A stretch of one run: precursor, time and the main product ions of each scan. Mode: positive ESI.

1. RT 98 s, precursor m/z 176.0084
strong (>30%): 95.009 116.004 86.003
medium (5-30%): 104.014 125.010 105.016 146.005 107.971 111.033 107.002 86.992 87.990 101.944 82.996
weak (<5%): 116.993 74.978 117.128 148.106 70.978 95.078 119.907

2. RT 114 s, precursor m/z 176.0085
strong (>30%): 95.008 116.005 86.004 146.007
medium (5-30%): 81.994 104.014 125.009 76.096 95.093 117.012 78.976 107.988 79.019 95.989 86.991
weak (<5%): 116.995 97.002

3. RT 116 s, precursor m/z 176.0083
strong (>30%): 95.009
medium (5-30%): 116.006 86.003 104.015 95.996 125.010 86.996 98.084 86.966 99.969 106.999
weak (<5%): 124.993 85.980 107.089

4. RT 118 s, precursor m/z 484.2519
strong (>30%): 128.071 484.256 466.247 173.070
medium (5-30%): 438.234 82.065 191.086 420.224 111.081 131.089 301.107 195.054 149.133 106.985 163.036 407.176 149.061 79.024 209.119 307.117 257.086 249.185 467.153 192.091 109.070 233.117 116.068 153.020

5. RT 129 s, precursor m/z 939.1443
strong (>30%): 153.018 197.045
medium (5-30%): 225.039 691.116 449.070 277.036 249.037 309.061 198.049 154.020 489.066
weak (<5%): 521.094 165.023 450.078 237.039 692.115 273.037 291.051 221.043 278.040 297.059

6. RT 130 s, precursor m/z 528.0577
strong (>30%): 153.018
medium (5-30%): 197.045 244.997 280.024 190.967 154.021 226.978 263.004 351.043 271.014 304.992 284.990 317.013 227.989 193.015 125.023 404.039 252.038 109.029 374.029 365.012 208.978
weak (<5%): 238.987 377.012 297.061 337.039 121.144 449.076

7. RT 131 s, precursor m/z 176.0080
strong (>30%): 95.008 104.014 86.004 116.005
medium (5-30%): 76.996 95.995 86.993 125.009 96.011 99.005 110.988 156.981 109.988 146.008 95.059
weak (<5%): 94.910 80.978 116.992

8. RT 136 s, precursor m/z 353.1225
strong (>30%): 147.045 119.047
medium (5-30%): 91.055 134.971 153.125 257.035 162.041 81.069 148.045
weak (<5%): 244.051 163.083 211.852 152.989 91.004

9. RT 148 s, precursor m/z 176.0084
strong (>30%): 95.009 86.004
medium (5-30%): 116.006 104.015 76.998 95.999 125.012 77.987 116.996 146.005
weak (<5%): 106.995 86.979 99.126 95.116 137.003 97.005 73.978 97.997 97.962 145.085 72.989 84.995 79.023

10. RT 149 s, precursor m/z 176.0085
strong (>30%): 95.010 86.004
medium (5-30%): 116.007 86.994 95.994 125.011 104.013 146.009 109.989 76.999 97.000 106.999 102.956 76.985
weak (<5%): 118.950 100.938 106.976 77.989 137.000 79.021 154.970 156.986

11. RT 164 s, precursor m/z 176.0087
strong (>30%): 95.009 104.015 86.003
medium (5-30%): 125.011 86.995 116.003 96.010 76.997 146.008 100.984 107.000
weak (<5%): 79.022 105.010 160.022 85.864 103.919 88.937 77.903 97.006 100.933 136.956 118.992 81.995

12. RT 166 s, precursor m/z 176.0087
strong (>30%): 95.009 104.013 86.003 125.010 76.997
medium (5-30%): 116.005 95.998 146.006 86.992 109.991 124.990 78.987 127.007 86.099 126.010
weak (<5%): 170.995 106.998 116.991 125.130 138.968 96.098 96.956

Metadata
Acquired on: Maxis II HD Bruker q-TOF
Study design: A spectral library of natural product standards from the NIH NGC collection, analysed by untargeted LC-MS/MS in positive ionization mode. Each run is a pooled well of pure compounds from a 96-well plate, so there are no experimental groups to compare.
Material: 2-[(1S)-1-hydroxyethyl]-1H-quinazolin-4-one
Run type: standard
Dataset: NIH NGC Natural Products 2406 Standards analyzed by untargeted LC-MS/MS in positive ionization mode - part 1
